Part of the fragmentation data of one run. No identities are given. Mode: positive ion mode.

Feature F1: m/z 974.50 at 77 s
216.923:62 226.952:100 952.539:41 954.533:40 956.549:37 958.542:44 960.537:34 966.564:39 968.558:39 972.551:37

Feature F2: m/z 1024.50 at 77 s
216.922:70 226.952:100 1004.532:44 1008.516:50 1010.518:55 1012.508:62 1014.496:49 1016.495:54 1020.526:45 1022.525:50

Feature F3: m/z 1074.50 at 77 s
216.923:58 226.952:100 1056.508:52 1057.505:51 1058.486:40 1062.518:42 1064.482:47 1066.480:50 1070.476:48 1072.480:58

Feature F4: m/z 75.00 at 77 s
53.002:19 59.049:100 60.052:10 61.028:12 64.016:17 65.039:10 68.046:12 69.045:15 70.066:33 72.081:18

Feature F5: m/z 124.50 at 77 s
56.050:4 64.016:16 70.065:18 80.948:100 82.944:30 84.080:27 90.976:29

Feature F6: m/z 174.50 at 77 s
80.947:100 82.943:48 84.080:18 90.975:58 96.068:9 96.921:9 110.070:13 130.087:11 138.905:10 140.901:8

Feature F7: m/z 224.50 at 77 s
80.947:100 82.944:50 90.975:80 96.921:17 158.964:31 164.920:14 177.059:11 191.075:11 202.068:14 203.052:18

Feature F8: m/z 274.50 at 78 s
80.946:100 82.944:33 90.976:25 158.964:14 164.920:13 206.893:15 216.922:29 218.920:12 221.019:13 226.951:14

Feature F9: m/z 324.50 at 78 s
80.946:100 82.944:33 90.976:28 191.076:28 206.892:31 208.890:22 216.921:69 218.918:33 280.090:34 301.139:18

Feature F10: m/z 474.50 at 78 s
80.948:21 158.965:26 206.895:31 208.892:22 216.923:100 218.921:43 226.952:51 232.898:17 256.821:20 266.851:17

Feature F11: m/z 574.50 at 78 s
158.964:20 206.895:28 208.892:17 216.923:100 218.921:33 226.952:49 254.825:18 256.822:21 264.853:18 392.797:24

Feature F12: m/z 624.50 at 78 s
158.964:22 206.893:21 216.922:100 218.920:33 226.952:69 232.897:26 254.823:18 256.820:21 382.768:19 392.796:19

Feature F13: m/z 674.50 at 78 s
206.894:18 216.922:100 218.920:34 226.952:69 232.897:23 392.796:19 400.829:25 402.825:24 410.856:20 528.774:18

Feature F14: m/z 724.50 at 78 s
216.924:100 218.920:34 226.953:71 232.898:24 390.801:21 392.797:30 400.829:23 402.826:25 712.676:22 714.679:21

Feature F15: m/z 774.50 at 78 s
216.922:100 218.919:32 226.951:80 392.794:35 760.605:34 762.607:35 764.598:30 768.633:34 770.638:37 772.634:37

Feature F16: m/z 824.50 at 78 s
216.922:100 218.919:36 226.951:94 802.502:47 808.530:43 810.533:52 812.528:50 818.563:49 820.562:53 822.556:48

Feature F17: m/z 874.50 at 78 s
216.922:88 218.920:30 226.951:100 800.507:33 802.492:33 808.530:32 810.530:35 828.588:31 854.595:33 856.606:43

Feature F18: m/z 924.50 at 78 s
216.922:82 226.950:100 808.523:43 810.526:42 900.571:43 902.561:45 904.568:48 906.595:58 908.605:60 910.589:47

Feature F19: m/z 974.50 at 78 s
216.921:84 226.949:100 954.530:62 956.529:67 958.534:66 960.511:65 962.527:58 964.549:79 966.542:71 970.534:63

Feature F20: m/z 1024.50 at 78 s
216.923:73 226.952:100 1002.505:66 1004.485:60 1006.475:71 1010.484:80 1012.496:73 1014.496:84 1016.497:74 1022.508:76

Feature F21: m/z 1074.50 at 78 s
216.924:66 226.953:100 1058.465:67 1060.463:61 1062.449:76 1064.450:76 1066.429:64 1068.459:59 1070.458:73 1072.459:65

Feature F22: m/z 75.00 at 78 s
53.002:48 56.050:18 59.050:100 60.047:11 61.034:16 64.015:11 65.039:4 69.047:6 70.066:19 72.081:18

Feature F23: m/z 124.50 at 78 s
56.049:5 59.049:4 64.016:19 70.065:15 80.948:100 82.944:37 84.081:23 90.977:23

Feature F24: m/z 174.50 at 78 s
70.064:7 80.946:100 82.943:43 84.079:21 90.975:50 96.920:5 110.070:13 130.085:11 138.902:7 170.090:7

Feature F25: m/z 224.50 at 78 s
80.946:100 82.943:33 90.975:55 96.920:14 158.963:16 164.920:8 177.059:6 202.068:7 203.051:13 219.081:7

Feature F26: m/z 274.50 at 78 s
80.947:100 82.945:37 90.977:27 96.922:12 104.108:12 158.965:14 206.895:19 216.924:28 221.020:47 226.953:12

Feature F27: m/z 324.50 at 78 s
80.947:100 82.945:31 90.977:27 206.894:41 208.892:27 216.923:69 218.921:35 221.020:44 280.094:73 301.143:26

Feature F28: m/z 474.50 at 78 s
80.947:22 158.964:21 198.861:18 206.894:36 208.891:25 216.923:100 218.920:39 226.952:43 254.823:18 256.820:28

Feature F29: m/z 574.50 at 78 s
206.895:28 208.891:19 216.923:100 218.921:33 226.952:42 232.899:17 254.825:18 256.822:24 266.851:18 392.798:21

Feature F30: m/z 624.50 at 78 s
206.895:26 216.923:100 218.921:32 226.952:62 232.898:27 254.825:27 256.822:33 264.855:21 382.769:26 392.800:26

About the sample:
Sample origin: Homo sapiens
MS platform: TripleTOF 5600+
Material: serum
Clinical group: NASH without carcinoma
Method: SWATH positive mode
Study: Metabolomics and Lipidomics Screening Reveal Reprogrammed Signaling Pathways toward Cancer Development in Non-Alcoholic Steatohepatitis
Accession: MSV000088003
